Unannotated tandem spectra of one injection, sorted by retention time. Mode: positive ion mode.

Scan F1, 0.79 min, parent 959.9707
MZ,Relative intensity
959.9614,100
957.9860,38
825.9628,37
531.8848,27
395.4867,26
940.9211,22
581.9097,16
663.8094,15
538.8616,15
415.0353,14

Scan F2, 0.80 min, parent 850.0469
MZ,Relative intensity
808.0030,100
850.0508,37
675.9856,12
808.9966,11
523.9592,6
583.9642,5
236.9637,5
451.9730,5
248.9352,4
807.9034,4

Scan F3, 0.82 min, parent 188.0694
MZ,Relative intensity
188.0674,100
163.9803,29
109.1017,19
149.0245,17
165.9671,16
145.9251,15
132.1027,14

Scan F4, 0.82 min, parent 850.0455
MZ,Relative intensity
807.9988,100
850.0466,36
809.0078,17
675.9811,12
319.9371,11
451.9565,7
563.9597,6
500.9952,6
236.9570,5
693.9769,5

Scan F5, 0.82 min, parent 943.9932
MZ,Relative intensity
157.0971,100
847.1394,77
482.9719,59
528.1798,47
295.1684,45
901.9490,42
623.8560,41
790.0129,40
594.8573,39
452.0881,37

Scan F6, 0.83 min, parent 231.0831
MZ,Relative intensity
231.0848,100
229.1119,10
213.0899,10
206.0208,8

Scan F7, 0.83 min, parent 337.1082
MZ,Relative intensity
337.1052,100
264.0807,12
335.2567,8
259.7480,5
319.0972,5

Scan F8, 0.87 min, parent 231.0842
MZ,Relative intensity
231.0874,100
150.1030,10
110.1099,8
194.1620,7

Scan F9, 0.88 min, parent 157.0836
MZ,Relative intensity
157.0844,100
156.1013,14
157.4628,3

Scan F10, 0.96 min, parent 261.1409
MZ,Relative intensity
204.1245,100
243.1308,83
87.0436,77
132.1118,74
245.2128,67
201.0690,30
225.2204,28
245.2444,26

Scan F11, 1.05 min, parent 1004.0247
MZ,Relative intensity
943.9935,100
944.9888,61
945.0402,18
183.0976,16
944.3031,11
838.2476,11
345.2230,10
469.8829,10
312.1689,9
769.9985,9

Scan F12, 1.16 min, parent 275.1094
MZ,Relative intensity
275.1108,100
273.1679,22
257.2528,13
185.0478,11
123.1186,10
183.1738,10
252.8679,4

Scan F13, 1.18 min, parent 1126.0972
MZ,Relative intensity
205.0972,100
188.0699,68
206.1008,23
922.0079,20
189.0793,9
923.0139,9
829.9905,7
923.1774,7
525.9739,6
499.0721,5

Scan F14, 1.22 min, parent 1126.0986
MZ,Relative intensity
205.0966,100
188.0697,62
921.9924,29
189.0775,15
923.0103,6
942.7444,6
207.0628,6
409.0980,6
713.5805,6
206.0943,5

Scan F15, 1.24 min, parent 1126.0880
MZ,Relative intensity
205.0974,100
188.0712,57
922.0281,27
206.1031,11
209.0854,10
923.0078,6
918.7973,5
144.0796,5
789.9937,5
925.0173,4

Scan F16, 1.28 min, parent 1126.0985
MZ,Relative intensity
205.0964,100
188.0699,49
921.9952,19
206.1012,10
189.0731,9
923.0193,8
341.0907,5
944.0096,4
945.0283,4
526.5059,3

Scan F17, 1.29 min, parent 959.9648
MZ,Relative intensity
959.9594,100
957.9998,65
704.1314,18
680.9847,15
502.8875,15
677.9982,13
668.0770,13
433.9250,12
687.9760,12
536.6928,11

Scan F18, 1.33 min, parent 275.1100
MZ,Relative intensity
275.1096,100
161.1358,16
257.2057,14
215.0338,14
213.1084,12
205.0058,12
217.0810,11
217.1040,9
239.1181,9
273.1652,8

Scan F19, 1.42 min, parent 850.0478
MZ,Relative intensity
807.9989,100
850.0476,32
543.9602,13
675.9779,9
808.9999,9
319.9316,9
245.9353,8
563.9741,7
339.9447,7
431.9432,6

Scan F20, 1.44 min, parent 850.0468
MZ,Relative intensity
807.9937,100
850.0529,37
808.9973,11
675.9769,9
810.0123,5
543.9520,4
247.9317,4
299.9253,3
441.9846,3
360.9389,3

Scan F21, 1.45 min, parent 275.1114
MZ,Relative intensity
275.1084,100
273.1598,21
259.1506,10
247.9846,8

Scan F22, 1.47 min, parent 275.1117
MZ,Relative intensity
275.1111,100
189.1305,9
86.0953,8
181.0863,7
217.1079,5

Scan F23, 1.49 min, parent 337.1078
MZ,Relative intensity
143.1074,100
313.1495,91
311.1874,81
293.1818,62
187.0692,57
320.2766,46

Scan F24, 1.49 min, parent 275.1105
MZ,Relative intensity
275.1112,100
221.1363,13
273.1525,12
171.1305,8
213.2133,4

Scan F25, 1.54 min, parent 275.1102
MZ,Relative intensity
275.1104,100
252.9161,13
273.0861,13
220.1454,11
136.9382,4

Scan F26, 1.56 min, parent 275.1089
MZ,Relative intensity
275.1107,100
217.1067,16
205.0354,16
273.1619,10
239.1970,8

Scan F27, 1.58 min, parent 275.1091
MZ,Relative intensity
275.1097,100
203.0925,13
257.2574,9
261.1553,9

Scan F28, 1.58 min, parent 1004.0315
MZ,Relative intensity
943.9954,100
944.9977,20
694.8450,7
342.9235,7
944.1223,6
523.9501,5
538.2548,4
943.7664,4
938.9247,3
621.9073,3

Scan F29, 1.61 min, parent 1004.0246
MZ,Relative intensity
943.9901,100
944.9786,25
945.9676,9
84.0822,8
418.8864,7
612.7537,6
717.9886,6
868.2231,5
750.5879,5
520.8981,5

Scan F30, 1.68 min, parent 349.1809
MZ,Relative intensity
349.1856,100
307.1325,46
307.2655,29
173.1268,25
308.8419,25
211.0475,22
192.9287,21
255.2275,19
312.1358,16
333.1967,14

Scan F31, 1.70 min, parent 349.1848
MZ,Relative intensity
349.1859,100
324.0594,17
97.1021,16
193.0611,15
345.2380,13
284.1653,12
241.1027,9
311.1868,9
291.1151,8
325.1295,5

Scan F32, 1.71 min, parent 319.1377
MZ,Relative intensity
319.1396,100
201.0259,25
259.1142,21
93.0740,20
296.0357,11
277.2091,10
171.1352,9
258.0867,7
290.1978,3

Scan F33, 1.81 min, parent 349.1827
MZ,Relative intensity
349.1864,100
135.0830,17
347.1887,13
171.1087,12
187.0082,11
327.1581,8
333.1624,8
259.0243,8
305.1207,5

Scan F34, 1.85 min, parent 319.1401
MZ,Relative intensity
319.1357,100
303.1413,33
106.0359,14
224.0607,14
257.2629,12
300.2599,11
101.0580,8
299.1926,7
283.2592,6

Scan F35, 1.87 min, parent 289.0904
MZ,Relative intensity
289.0918,100
263.0799,32
287.1335,32
282.0850,18
159.0944,17
231.0822,16
198.9555,15
111.0430,10
269.0363,10
248.0696,5

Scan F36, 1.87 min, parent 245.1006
MZ,Relative intensity
245.1014,100
109.1044,33
132.0264,17
209.1521,16
241.0709,12

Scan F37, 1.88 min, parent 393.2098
MZ,Relative intensity
168.0409,100
260.0844,79
149.0224,78
309.1752,76
377.3159,72
279.1673,54
269.0860,44
208.0564,41
333.1536,24

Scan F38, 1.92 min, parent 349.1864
MZ,Relative intensity
349.1838,100
143.1060,12
85.0933,12
284.3138,12
306.0254,12
347.1848,11
291.1901,9
283.1718,8
271.1452,8
319.1611,8

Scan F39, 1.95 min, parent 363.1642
MZ,Relative intensity
303.1406,100
363.1646,47
233.0667,17
179.0672,15
304.1425,14
305.1512,14
361.1922,12
209.0840,9
219.0033,9
277.1030,9

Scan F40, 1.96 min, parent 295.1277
MZ,Relative intensity
166.0874,100
278.1001,94
221.0186,31
270.9913,27
249.1167,25
186.0883,24
248.0059,24
167.0879,23
120.0783,22
92.0546,18

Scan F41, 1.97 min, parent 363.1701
MZ,Relative intensity
303.1408,100
190.0284,16
305.1349,16
214.9173,14
347.1060,14
361.1047,14
317.2106,13
297.1419,12
361.0331,12
164.0831,10

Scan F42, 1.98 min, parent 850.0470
MZ,Relative intensity
807.9990,100
850.0484,54
809.0034,23
675.9769,9
543.9578,8
451.9564,6
328.9677,5
359.9402,5
676.9859,5
299.9452,5

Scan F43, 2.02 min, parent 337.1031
MZ,Relative intensity
337.1074,100
335.1658,12
319.2800,9
278.2059,7
335.2137,7
315.1228,7
335.1222,4
293.1783,2

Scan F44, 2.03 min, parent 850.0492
MZ,Relative intensity
808.0027,100
850.0446,29
675.9733,16
809.0055,13
809.9952,8
227.9241,7
471.9580,5
543.9503,4
583.9867,4
298.9734,4

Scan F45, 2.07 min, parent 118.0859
MZ,Relative intensity
118.0876,100
117.0734,20
117.5375,17
118.0529,11

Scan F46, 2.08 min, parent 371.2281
MZ,Relative intensity
371.2312,100
133.0827,15
265.1616,13
221.1356,11
241.0723,11
177.1167,11
197.1320,10
313.1929,10
147.0655,9
89.0553,9

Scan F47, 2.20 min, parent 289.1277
MZ,Relative intensity
289.1260,100
179.0978,13
157.1038,12
256.9326,4

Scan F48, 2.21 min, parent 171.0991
MZ,Relative intensity
171.1001,100
107.0870,17

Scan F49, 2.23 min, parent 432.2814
MZ,Relative intensity
415.2503,100
432.2853,60
416.2522,43
266.8142,19
237.1159,18
246.1477,18
177.1127,15
196.0457,15
175.0974,15
222.1368,15

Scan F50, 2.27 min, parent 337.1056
MZ,Relative intensity
337.1007,100
318.0719,22
313.2118,14
165.0152,13
311.0531,13
188.0705,9
335.2149,9
291.0634,8
321.2401,6

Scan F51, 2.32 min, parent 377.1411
MZ,Relative intensity
377.1428,100
319.1291,16
328.0832,16
326.9000,14
148.9913,13
315.1602,13
330.2206,12
357.1826,11
321.1384,10
355.2063,10

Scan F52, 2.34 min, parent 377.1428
MZ,Relative intensity
377.1479,100
201.1228,9
217.0846,9
261.1327,8
300.1311,7
320.1392,7
129.1129,7
312.9332,7
280.0803,6
361.1559,6

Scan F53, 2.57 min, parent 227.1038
MZ,Relative intensity
227.1015,100
189.0402,48
208.0672,44
159.0327,30
208.2079,30
208.1010,30
191.0453,29
191.1376,28
225.0558,27
205.0899,25

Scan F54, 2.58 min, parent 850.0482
MZ,Relative intensity
807.9991,100
850.0469,31
675.9646,16
808.9986,12
810.0078,7
543.9611,6
563.9614,6
236.9604,5
451.9583,5
656.9724,5

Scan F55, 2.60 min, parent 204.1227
MZ,Relative intensity
204.1254,100
158.1138,82
175.1135,23
186.1105,19
132.0976,17
160.1244,13
159.1216,4

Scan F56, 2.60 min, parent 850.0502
MZ,Relative intensity
808.0029,100
850.0438,34
809.0059,14
675.9767,10
451.9456,3
318.9280,3
345.9219,3
471.9662,3
317.9398,3
543.9640,3

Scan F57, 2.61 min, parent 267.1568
MZ,Relative intensity
249.1084,100
249.1417,45
171.0462,33
219.1073,28
207.1419,26
203.0668,21
99.0454,20
250.1168,20
187.0945,20
189.0941,20

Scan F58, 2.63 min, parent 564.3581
MZ,Relative intensity
564.3513,100
547.3332,36
133.0863,27
221.1348,12
385.1708,9
177.1087,9
349.8140,9
459.3052,7
523.0797,7
178.1193,7

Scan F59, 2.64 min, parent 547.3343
MZ,Relative intensity
547.3370,100
133.0865,56
177.1165,24
89.0622,23
133.9714,15
283.1913,15
481.2748,13
134.0892,13
503.3025,12
526.9961,12

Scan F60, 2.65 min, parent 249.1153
MZ,Relative intensity
249.1171,100
233.0760,25
161.0515,11
227.1149,9
170.1194,9
107.0860,8
226.0742,7
217.0772,7
132.0913,7
207.0500,7

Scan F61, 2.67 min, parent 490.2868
MZ,Relative intensity
490.2823,100
473.2544,90
133.0858,49
474.2580,26
103.0357,16
475.2572,15
459.2715,11
209.1432,10
229.9943,10
455.2373,9

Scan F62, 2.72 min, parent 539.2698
MZ,Relative intensity
539.2661,100
482.2721,8
481.2540,6
424.9799,5
477.2374,5
480.4796,5
377.4635,4
267.1674,4
229.9237,4
122.0811,4

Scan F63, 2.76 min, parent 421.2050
MZ,Relative intensity
421.2015,100
207.1438,9
233.1201,9
259.1172,8
281.1134,8
249.0390,7
209.0899,6
419.1419,6
251.1743,6
343.1332,6

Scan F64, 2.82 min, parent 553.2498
MZ,Relative intensity
553.2441,100
249.1075,17
495.2421,15
433.1997,11
439.2619,10
226.0789,10
325.2070,10
133.9812,9
496.2423,9
337.1007,8

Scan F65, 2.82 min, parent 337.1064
MZ,Relative intensity
337.1067,100
335.2317,11
240.1139,11
279.0594,9
313.2056,9
156.1400,9
329.1898,9
289.1312,8
249.1109,8
321.2169,8

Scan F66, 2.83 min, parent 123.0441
MZ,Relative intensity
123.0426,100
105.0309,8

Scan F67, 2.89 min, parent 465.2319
MZ,Relative intensity
465.2332,100
463.2527,15
239.0360,12
391.1017,9
230.1159,8
445.2187,8
159.0980,8
345.1344,8
463.3192,7
118.0826,7

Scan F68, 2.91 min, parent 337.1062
MZ,Relative intensity
337.1017,100
89.0611,34
283.1720,24
98.9767,20
277.0968,14
321.1131,13
335.1482,13
107.0676,12
147.0749,11
319.1698,11

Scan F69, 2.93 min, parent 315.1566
MZ,Relative intensity
233.0684,100
89.0592,99
133.0871,70
213.0073,59
234.0631,38
232.0212,36
192.8479,34
277.0945,32
127.0755,32
149.0601,32

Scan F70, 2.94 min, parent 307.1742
MZ,Relative intensity
133.0907,100
188.1072,48
149.0471,44
266.0996,38
89.0614,29
291.1437,29
177.1129,24
181.0460,23
249.0678,22
263.1641,22

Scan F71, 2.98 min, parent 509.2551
MZ,Relative intensity
509.2552,100
181.0467,21
159.0079,14
298.1190,14
450.2508,14
507.2281,13
237.0409,12
259.0989,12
349.1934,11
451.1486,11

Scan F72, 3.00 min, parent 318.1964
MZ,Relative intensity
133.0843,100
89.0618,95
177.1101,84
265.1729,26
90.0644,19
178.1169,17
87.0421,15
221.1385,12
283.1716,12
155.0997,10

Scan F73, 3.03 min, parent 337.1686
MZ,Relative intensity
133.0878,100
105.0435,51
283.1781,47
337.1703,46
329.1984,43
223.0583,42
257.0622,36
89.0591,34
92.0569,32
236.1298,31

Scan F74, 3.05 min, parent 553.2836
MZ,Relative intensity
553.2813,100
139.0575,4
551.2002,4
211.9419,3
374.1703,3
177.0816,3
329.0909,3
306.1469,3
536.2159,3
157.1018,3

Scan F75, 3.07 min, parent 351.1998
MZ,Relative intensity
133.0848,100
89.0578,90
177.1098,72
221.1364,41
239.1458,39
166.0841,37
296.1891,33
283.1729,32
103.0764,23
167.0859,21

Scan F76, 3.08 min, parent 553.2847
MZ,Relative intensity
553.2898,100
161.0621,15
164.0231,14
225.0693,14
309.1434,14
199.0611,12
375.0393,12
349.1772,12
181.1202,11
209.0543,11

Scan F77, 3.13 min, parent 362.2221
MZ,Relative intensity
133.0875,100
177.1120,93
89.0605,64
221.1423,20
327.2086,11
155.0972,9
283.1745,8
239.1481,8
117.0904,8
134.0874,7

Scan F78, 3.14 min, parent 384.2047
MZ,Relative intensity
384.2006,100
133.0853,56
221.1421,42
177.1079,42
89.0540,40
155.0968,28
373.7380,27
240.1529,22
90.0658,22
218.9938,21

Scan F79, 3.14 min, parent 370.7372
MZ,Relative intensity
133.0880,100
177.1103,84
89.0580,43
121.0871,23
283.1942,21
309.1960,20
221.1423,19
250.1479,19
166.0915,19
301.0391,18

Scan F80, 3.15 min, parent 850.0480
MZ,Relative intensity
808.0051,100
850.0479,36
809.0091,16
847.4619,6
676.0015,6
299.9332,6
655.9741,5
411.9416,5
543.9533,4
227.9192,4

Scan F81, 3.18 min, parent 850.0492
MZ,Relative intensity
808.0045,100
850.0530,48
809.0100,21
675.9771,7
228.9201,6
676.9900,6
810.0127,5
229.1276,5
655.9781,5
299.9292,5

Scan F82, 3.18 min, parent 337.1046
MZ,Relative intensity
337.1041,100
335.1831,14
251.1330,14
215.0335,12
257.1609,11
186.1203,10
153.0916,9
196.0870,9
166.0898,8
334.1711,8

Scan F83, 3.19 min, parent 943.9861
MZ,Relative intensity
943.9899,100
659.1979,12
458.9829,11
337.1642,11
349.1224,11
229.1263,10
193.1183,10
261.1458,10
409.9873,10
493.6933,10

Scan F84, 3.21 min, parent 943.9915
MZ,Relative intensity
943.9934,100
201.0473,19
539.2808,18
549.1587,15
427.1436,14
303.2113,14
940.9772,14
164.0376,13
315.1969,13
422.1555,12

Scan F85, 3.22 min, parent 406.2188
MZ,Relative intensity
133.0860,100
177.1180,38
327.2006,25
197.1305,24
134.0900,23
250.1463,22
243.1454,22
199.1222,22
90.0641,21
151.0937,20

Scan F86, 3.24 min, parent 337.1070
MZ,Relative intensity
337.1026,100
297.1804,37
331.2212,29
176.1131,28
329.2076,22
295.0474,21
291.1548,19
285.1890,16
135.1135,13
327.2677,7

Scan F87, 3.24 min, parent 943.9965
MZ,Relative intensity
943.9824,100
233.0802,13
124.0755,13
175.0660,11
433.0740,11
377.0933,10
177.0896,9
398.9879,9
678.9962,9
494.0395,8

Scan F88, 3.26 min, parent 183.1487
MZ,Relative intensity
183.1452,100
159.9693,61
156.1360,29
113.9570,23
131.9718,18
163.0262,14
177.9714,12
97.9716,11
170.0584,10
99.0445,8

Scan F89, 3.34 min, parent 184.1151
MZ,Relative intensity
184.1134,100
161.1023,27
179.1142,24
159.9675,19
97.9686,14
162.1019,12
164.0311,12
166.1034,11
170.0544,11
143.0827,11

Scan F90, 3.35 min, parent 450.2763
MZ,Relative intensity
133.0860,100
177.1119,53
89.0586,43
155.0991,17
175.0998,17
166.0906,17
207.0649,16
221.1359,14
297.1586,14
182.1167,14

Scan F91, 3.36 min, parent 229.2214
MZ,Relative intensity
229.2237,100
184.1716,31
106.0728,15
219.1981,13
117.0902,12
214.0817,8
171.1015,7
148.8387,5

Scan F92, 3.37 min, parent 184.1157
MZ,Relative intensity
184.1171,100
161.0996,99
159.9697,75
156.1377,24
85.1000,16
161.8245,14
95.0157,14
179.1105,12
181.1240,10
109.0621,8

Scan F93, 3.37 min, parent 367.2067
MZ,Relative intensity
251.1241,100
252.1324,37
309.1693,36
307.1980,25
291.1569,24
358.1097,20
295.1341,20
211.1364,19
201.1673,19
301.1485,18

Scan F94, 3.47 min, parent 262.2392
MZ,Relative intensity
262.2392,100
197.0589,24
244.2284,23
206.0674,14
227.1597,14
242.9886,14
226.1167,11
200.1948,10

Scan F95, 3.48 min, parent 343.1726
MZ,Relative intensity
343.1728,100
89.0603,7
230.0635,7
163.0765,7
182.0830,6
174.0799,6
255.1017,6
308.2303,5
309.2056,5
319.1670,5

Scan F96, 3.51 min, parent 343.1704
MZ,Relative intensity
343.1736,100
325.1963,26
181.0525,25
282.1364,22
292.1125,19
293.1093,17
325.2921,16
309.2053,14
149.0935,14
163.0706,14

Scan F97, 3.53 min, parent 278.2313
MZ,Relative intensity
278.2298,100
173.0760,12
88.0759,11
186.1867,11
188.0901,11
234.1375,9
95.0524,8
195.0752,8
220.0965,7
166.0852,7

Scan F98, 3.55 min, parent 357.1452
MZ,Relative intensity
357.1471,100
355.2198,24
296.1677,20
355.1786,18
181.0859,18
235.0570,16
110.0713,15
250.1613,15
172.1063,14
355.1294,14

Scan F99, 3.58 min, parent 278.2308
MZ,Relative intensity
278.2336,100
167.1125,11
186.1847,8
230.2085,8
119.0858,8
237.0347,8
260.1873,7
166.1059,6

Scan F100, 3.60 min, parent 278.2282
MZ,Relative intensity
201.1222,100
230.2103,89
141.0856,87
233.1341,80
238.9167,73
265.0558,67
255.0886,65
129.0695,62
151.0374,58
186.1806,57

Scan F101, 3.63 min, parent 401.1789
MZ,Relative intensity
401.1754,100
341.1876,15
335.0908,12
236.0639,12
347.2071,12
342.1794,12
355.2217,12
153.0877,11
383.1432,10
282.0873,9

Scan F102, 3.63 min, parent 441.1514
MZ,Relative intensity
133.0829,100
89.0607,90
177.1066,87
439.2351,70
211.0365,64
211.1086,60
321.1474,60
195.0597,55
160.9881,54
251.1281,50

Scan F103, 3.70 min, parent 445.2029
MZ,Relative intensity
445.2058,100
133.0875,29
89.0574,26
235.1265,13
197.1171,12
241.1112,12
133.0670,11
327.2023,11
134.0883,11
155.1023,11

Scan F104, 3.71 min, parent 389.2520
MZ,Relative intensity
389.2520,100
131.0858,20
262.0680,13
250.0594,12
276.0809,12
165.0548,11
231.0904,10
272.1790,9
331.1252,8
371.0421,8

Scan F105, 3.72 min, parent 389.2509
MZ,Relative intensity
389.2464,100
130.0553,23
284.1402,21
387.1378,19
352.8288,19
185.1091,19
93.0324,19
233.0678,19
211.0950,18
354.2430,18

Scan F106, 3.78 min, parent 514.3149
MZ,Relative intensity
215.1303,100
89.0604,71
133.0870,69
177.1101,53
497.2930,44
479.2822,28
498.2941,22
90.0635,21
103.0358,21
173.0665,18

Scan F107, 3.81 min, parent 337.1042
MZ,Relative intensity
337.1093,100
109.1019,13
176.0659,12
272.1626,10
229.1388,10
304.2006,9
107.0888,9
335.2213,8
299.1721,8
299.0144,8

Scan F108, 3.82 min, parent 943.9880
MZ,Relative intensity
943.9785,100
287.1619,18
313.0632,14
141.0905,13
303.1944,12
252.1674,11
177.0908,10
147.1111,10
677.2692,10
107.0816,10

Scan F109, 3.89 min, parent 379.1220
MZ,Relative intensity
379.1207,100
297.1298,19
362.2745,15
229.1524,13
224.1752,11
317.1468,11
361.2067,9
229.1355,8
209.1126,8
377.1937,7

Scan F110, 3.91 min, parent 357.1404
MZ,Relative intensity
357.1365,100
109.0988,71
81.0692,55
137.1339,49
123.1154,42
163.0745,37
111.1152,36
83.0827,32
97.1034,31
95.0811,30

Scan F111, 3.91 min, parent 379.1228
MZ,Relative intensity
379.1193,100
139.1100,16
361.2219,16
281.1570,15
197.1556,14
316.1722,11
219.1616,10
273.1656,10
130.0744,10
344.2659,10

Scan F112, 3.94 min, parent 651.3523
MZ,Relative intensity
651.3458,100
309.1728,34
83.0505,21
209.0848,19
91.0556,17
227.0760,14
186.1367,14
261.1336,13
160.1367,13
290.1569,13

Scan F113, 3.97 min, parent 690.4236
MZ,Relative intensity
215.1246,100
690.4261,79
177.1156,47
109.0653,42
145.1044,36
401.1079,33
259.1470,33
177.0863,31
167.0833,31
319.1802,30

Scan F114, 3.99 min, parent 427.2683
MZ,Relative intensity
427.2667,100
425.1617,33
147.1125,25
345.2422,23
291.1019,22
180.0765,21
101.0616,19
407.1517,17
411.2383,16
307.0907,14

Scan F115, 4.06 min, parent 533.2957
MZ,Relative intensity
133.0872,100
177.1108,87
533.2983,51
459.2761,32
525.2776,31
134.0847,30
87.0481,29
104.0518,29
388.1726,27
164.0786,25

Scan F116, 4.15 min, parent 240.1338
MZ,Relative intensity
163.0814,100
164.0799,31
96.0869,29
105.0338,28
131.9714,22
193.0804,12

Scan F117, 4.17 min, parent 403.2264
MZ,Relative intensity
403.2310,100
193.0464,29
359.0793,15
385.0826,15
387.2372,15
357.1101,13
89.0616,13
237.0628,13
142.9341,10
247.0854,10

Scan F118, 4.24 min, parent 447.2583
MZ,Relative intensity
447.2578,100
375.2561,24
333.1697,20
241.1352,18
147.0657,16
125.0964,15
226.2041,15
259.1666,14
387.2564,14
404.1790,13

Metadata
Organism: Homo sapiens
Mass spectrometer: maXis
Preparation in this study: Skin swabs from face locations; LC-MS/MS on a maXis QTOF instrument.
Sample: treatment: Colgate facial cleanser; time: day 14, 0 hours after use; material: facial skin swab
Dataset: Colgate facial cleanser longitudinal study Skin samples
